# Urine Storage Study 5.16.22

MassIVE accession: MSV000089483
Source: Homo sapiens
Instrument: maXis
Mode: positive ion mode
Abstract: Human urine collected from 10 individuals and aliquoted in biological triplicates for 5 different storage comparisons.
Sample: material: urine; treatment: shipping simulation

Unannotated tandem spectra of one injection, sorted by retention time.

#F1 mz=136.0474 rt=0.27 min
94.064 (999), 92.048 (700), 110.059 (441), 93.056 (344), 78.033 (192), 79.042 (161), 108.044 (93), 96.045 (90), 107.071 (86), 123.068 (48), 95.067 (39)

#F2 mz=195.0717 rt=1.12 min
133.076 (999), 121.077 (174), 93.033 (130), 122.083 (129), 134.080 (120), 125.059 (116), 150.093 (107), 123.090 (96), 91.053 (91), 149.068 (90), 118.063 (89), 89.039 (88), 106.071 (82), 132.067 (81)

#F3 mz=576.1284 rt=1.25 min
254.033 (999), 415.081 (705), 236.023 (535), 397.069 (386), 218.012 (342), 210.042 (316), 327.102 (284), 192.032 (263), 272.044 (237), 228.055 (232), 345.113 (229), 398.074 (155), 416.089 (142), 237.027 (99)

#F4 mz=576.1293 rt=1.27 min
254.034 (999), 415.081 (779), 397.071 (440), 218.011 (410), 236.022 (405), 210.043 (378), 228.053 (354), 192.034 (331), 327.103 (283), 272.042 (261), 345.114 (201), 255.039 (181), 416.085 (172), 174.024 (128)

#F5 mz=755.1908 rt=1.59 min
277.086 (999), 287.100 (786), 259.074 (470), 567.177 (408), 491.081 (250), 344.125 (229), 479.201 (215), 339.085 (199), 568.180 (193), 321.073 (190), 288.105 (184), 278.085 (107), 260.079 (98), 523.185 (98)

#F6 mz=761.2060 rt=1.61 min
287.099 (999), 309.083 (176), 288.104 (101), 232.986 (67), 265.123 (44), 289.105 (39), 310.082 (35), 281.077 (28), 233.987 (26), 270.076 (25)

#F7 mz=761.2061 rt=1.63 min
287.099 (999), 309.082 (319), 288.101 (183), 232.983 (147), 310.087 (44), 289.104 (44), 130.047 (41), 307.085 (39), 553.189 (39), 265.115 (35), 259.078 (34), 281.078 (28), 153.027 (27)

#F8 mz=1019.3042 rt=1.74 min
567.176 (999), 568.181 (324), 287.100 (240), 491.079 (169), 509.092 (142), 523.187 (142), 755.187 (122), 479.198 (113), 344.126 (110), 339.086 (91), 277.084 (84), 569.185 (61), 756.197 (53), 259.076 (53)

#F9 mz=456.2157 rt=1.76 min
175.078 (999), 115.074 (173), 192.104 (159), 130.049 (156), 176.080 (98), 97.063 (64), 177.070 (47), 193.108 (41), 69.071 (38), 116.077 (36), 335.080 (26), 287.103 (25), 194.089 (24)

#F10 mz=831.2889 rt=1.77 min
567.177 (999), 277.086 (412), 259.075 (251), 344.131 (251), 568.183 (232), 479.195 (141), 523.186 (129), 278.085 (92), 569.186 (91), 524.194 (87), 395.122 (75), 391.103 (66), 480.210 (65), 260.079 (63)

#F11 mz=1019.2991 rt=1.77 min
567.175 (999), 287.100 (319), 568.178 (293), 277.088 (140), 509.089 (135), 479.191 (126), 491.079 (121), 523.187 (95), 339.089 (83), 755.194 (83), 569.181 (63), 344.126 (53), 321.073 (53), 345.134 (52)

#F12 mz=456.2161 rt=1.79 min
175.078 (999), 115.075 (219), 192.106 (181), 130.049 (75), 176.082 (74), 97.066 (59), 147.077 (39), 177.072 (38), 165.052 (23), 278.139 (23), 69.070 (22)

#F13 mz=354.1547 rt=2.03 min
151.038 (999), 163.038 (235), 354.155 (135), 152.042 (115), 135.047 (64), 178.086 (62), 179.067 (57), 114.063 (43), 177.068 (41), 335.158 (40), 180.064 (39), 121.066 (37), 152.069 (35), 180.136 (32)

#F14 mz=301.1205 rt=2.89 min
138.091 (999), 139.091 (77), 141.090 (77), 201.075 (76), 242.079 (76), 231.056 (68), 213.045 (67), 299.145 (61), 249.065 (60), 283.115 (58), 125.022 (55), 119.084 (52), 145.101 (52), 160.075 (52)

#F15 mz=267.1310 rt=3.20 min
134.096 (999), 191.069 (654), 163.075 (435), 162.091 (213), 161.107 (191), 148.051 (118), 192.073 (103), 197.128 (91), 135.099 (74), 164.078 (48), 84.081 (45), 119.048 (45), 133.027 (42), 197.081 (42)

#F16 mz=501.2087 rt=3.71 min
151.075 (999), 247.133 (283), 265.143 (107), 152.079 (102), 257.136 (77), 248.136 (58), 175.076 (50), 141.019 (49), 229.121 (35), 267.117 (33), 327.124 (31), 325.198 (29), 203.104 (27), 247.092 (25)

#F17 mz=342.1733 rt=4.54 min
199.078 (999), 181.068 (833), 85.028 (701), 283.101 (410), 342.175 (199), 182.070 (133), 200.082 (125), 86.031 (72), 155.088 (69), 201.076 (68), 144.101 (67), 128.999 (60), 147.116 (34), 107.085 (34)

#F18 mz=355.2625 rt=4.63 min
95.085 (999), 137.131 (693), 155.143 (575), 81.070 (390), 144.102 (217), 85.028 (98), 299.183 (74), 145.050 (50), 67.054 (42), 79.055 (40), 161.132 (38), 93.069 (33), 85.065 (27), 162.113 (25)

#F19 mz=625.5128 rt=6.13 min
622.029 (999), 623.031 (432), 540.006 (189), 477.989 (72), 558.016 (69), 541.010 (54), 415.968 (42), 455.986 (37), 475.992 (29), 393.972 (29), 413.977 (24), 324.254 (24), 351.960 (21), 331.956 (19)

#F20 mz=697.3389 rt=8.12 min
581.243 (999), 637.306 (779), 659.287 (378), 582.247 (289), 638.308 (266), 525.180 (229), 393.086 (137), 660.292 (94), 337.023 (81), 526.184 (68), 639.312 (58), 583.248 (56), 469.118 (31), 394.090 (27)

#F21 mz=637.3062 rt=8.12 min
581.243 (999), 525.181 (369), 393.086 (347), 582.246 (321), 337.024 (316), 637.306 (279), 147.116 (107), 526.185 (97), 469.118 (75), 583.248 (73), 394.090 (50), 239.046 (42), 295.109 (29), 338.027 (27)

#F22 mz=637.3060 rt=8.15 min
581.244 (999), 337.022 (459), 525.182 (459), 637.304 (393), 393.089 (373), 582.245 (266), 526.178 (169), 469.115 (108), 239.047 (68), 147.119 (66), 295.111 (63), 394.088 (54), 583.263 (48), 635.442 (47)

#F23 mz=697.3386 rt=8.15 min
581.244 (999), 637.305 (792), 582.246 (412), 659.289 (302), 393.086 (255), 525.178 (248), 638.304 (216), 337.023 (134), 583.252 (84), 660.296 (81), 469.129 (55), 121.102 (51)

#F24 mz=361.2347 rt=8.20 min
361.235 (999), 268.300 (104)

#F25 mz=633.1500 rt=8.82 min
633.151 (999), 357.071 (58), 223.064 (52), 300.060 (49), 356.066 (47), 329.152 (32), 225.050 (31), 301.062 (31), 287.008 (27), 249.107 (26), 123.043 (25), 285.013 (25), 358.071 (23)

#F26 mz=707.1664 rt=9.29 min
707.169 (999), 356.071 (70), 431.086 (54), 299.061 (47), 355.065 (45), 223.066 (43), 357.069 (42), 300.067 (29), 361.029 (26), 359.037 (25), 225.041 (25), 358.071 (25), 123.038 (22), 360.021 (21)

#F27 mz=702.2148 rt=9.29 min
355.069 (999), 359.030 (564), 299.059 (447), 223.062 (436), 285.009 (378), 356.069 (313), 371.101 (283), 281.050 (238), 300.061 (186), 429.091 (177), 360.028 (172), 225.041 (156), 137.055 (154), 357.065 (153)

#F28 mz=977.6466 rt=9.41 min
527.300 (999), 471.237 (756), 415.175 (711), 581.239 (511), 637.302 (342), 693.363 (280), 528.307 (279), 749.429 (211), 472.243 (210), 675.356 (201), 563.227 (179), 619.289 (165), 582.246 (165), 731.414 (160)

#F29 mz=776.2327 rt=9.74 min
355.070 (999), 299.060 (415), 223.065 (356), 359.027 (350), 356.071 (292), 371.102 (281), 285.009 (236), 429.091 (215), 357.068 (155), 341.017 (153), 281.051 (137), 360.031 (132), 430.086 (119), 300.062 (119)

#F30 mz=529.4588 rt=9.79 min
529.459 (999), 527.443 (215), 133.084 (143), 123.040 (109), 181.079 (103), 209.075 (83), 137.060 (74), 179.068 (69), 89.057 (65), 183.061 (60), 197.080 (58), 253.106 (58), 267.121 (57), 297.133 (57)

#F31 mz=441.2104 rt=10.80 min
251.126 (999), 123.041 (904), 121.064 (805), 179.070 (657), 137.055 (562), 89.059 (531), 209.078 (508), 237.109 (481), 239.148 (472), 181.087 (428), 197.083 (405), 309.128 (387), 163.074 (369), 251.091 (356)

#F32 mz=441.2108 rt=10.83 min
123.040 (999), 439.226 (599), 89.062 (507), 121.064 (482), 237.108 (334), 181.085 (325), 165.092 (296), 209.078 (287), 197.078 (271), 325.156 (261), 233.191 (252), 251.124 (246), 441.216 (240)

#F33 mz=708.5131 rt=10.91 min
607.393 (999), 551.329 (925), 663.457 (844), 495.266 (777), 608.397 (385), 552.331 (347), 664.459 (334), 708.513 (257), 496.271 (256), 439.206 (140), 609.398 (100), 665.461 (92), 553.336 (60), 497.271 (37)

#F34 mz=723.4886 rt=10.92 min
685.438 (999), 607.393 (321), 686.441 (321), 551.330 (319), 495.267 (278), 663.456 (222), 552.333 (127), 608.398 (122), 664.459 (100), 496.271 (83), 439.204 (46), 687.444 (39), 609.404 (26), 553.338 (23)

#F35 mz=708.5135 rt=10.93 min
551.330 (999), 607.393 (958), 495.267 (821), 663.455 (760), 608.395 (437), 552.333 (395), 664.458 (343), 708.513 (244), 496.271 (237), 439.204 (131), 609.399 (98), 665.465 (74), 497.274 (61), 553.337 (53)

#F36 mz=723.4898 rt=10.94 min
685.438 (999), 686.440 (306), 551.332 (245), 607.391 (211), 495.267 (202), 663.458 (155), 552.331 (88), 664.460 (83), 608.397 (76), 496.271 (76), 439.206 (35), 687.446 (30), 553.336 (22), 609.403 (20)

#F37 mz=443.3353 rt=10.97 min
443.336 (999), 123.040 (105), 181.084 (68), 315.180 (66), 121.065 (64), 179.067 (44), 237.113 (40), 335.161 (40), 89.061 (40), 193.083 (38), 137.055 (36), 223.090 (33)

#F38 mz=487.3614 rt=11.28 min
487.360 (999), 123.042 (83), 181.083 (61), 165.092 (57), 134.090 (47), 195.099 (46), 95.047 (45), 485.327 (44), 327.192 (42)

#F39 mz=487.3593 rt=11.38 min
487.363 (999), 123.042 (93), 209.082 (54), 485.328 (48), 211.092 (45), 237.142 (43), 221.114 (43), 307.151 (42), 295.150 (42)

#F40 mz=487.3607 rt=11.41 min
487.362 (999), 123.041 (98), 223.092 (71), 255.118 (61), 209.081 (53), 329.162 (53), 237.102 (49)

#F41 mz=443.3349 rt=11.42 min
443.336 (999), 121.063 (109), 123.042 (103), 441.218 (76), 183.062 (60), 255.120 (60), 233.194 (53), 271.114 (52), 237.113 (51), 165.089 (49), 197.076 (48), 223.096 (46)

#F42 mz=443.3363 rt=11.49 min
443.335 (999), 123.042 (121), 181.083 (61), 165.089 (60), 121.062 (52), 233.192 (39), 209.080 (38), 225.074 (36), 369.181 (35), 315.181 (34), 251.123 (31)

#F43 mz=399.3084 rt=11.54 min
399.307 (999), 121.064 (210), 123.042 (102), 209.078 (96), 137.058 (79), 193.079 (66), 271.151 (64), 195.102 (59), 267.122 (57), 165.093 (55), 163.074 (55), 237.109 (54)

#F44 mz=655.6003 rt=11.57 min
655.601 (999), 255.122 (45), 653.546 (40), 121.062 (37), 193.082 (37), 123.040 (32), 335.176 (32), 653.388 (32), 349.163 (29), 279.119 (27), 179.104 (27), 351.174 (26), 381.186 (25)

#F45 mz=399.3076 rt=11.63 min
399.310 (999), 209.115 (130), 121.061 (116), 123.042 (110), 165.089 (89), 209.079 (81), 89.060 (79), 267.119 (76), 237.108 (67), 133.084 (65), 397.185 (53)

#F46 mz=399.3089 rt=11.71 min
399.309 (999), 121.063 (120), 237.108 (95), 209.086 (87), 193.080 (77), 255.126 (69), 123.042 (65), 397.176 (58), 239.085 (56), 271.152 (54)

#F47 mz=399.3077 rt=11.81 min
399.309 (999), 121.063 (208), 89.059 (87), 237.102 (80), 239.090 (61), 165.092 (60), 209.125 (60), 233.186 (57), 205.051 (57), 197.080 (55)

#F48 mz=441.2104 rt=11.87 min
209.076 (999), 439.231 (666), 123.042 (445), 137.058 (383), 315.185 (364), 121.064 (356), 179.068 (349), 195.097 (345), 181.083 (321), 193.085 (314), 235.089 (306), 197.079 (302)

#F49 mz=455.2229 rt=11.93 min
123.041 (999), 267.121 (564), 193.083 (431), 124.049 (418), 455.227 (391), 223.092 (377), 209.076 (333), 181.081 (313), 251.087 (302), 423.425 (272), 277.142 (258)

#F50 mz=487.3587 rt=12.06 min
487.361 (999), 209.077 (131), 181.085 (70), 223.092 (64), 132.985 (58), 196.103 (46), 123.040 (45)
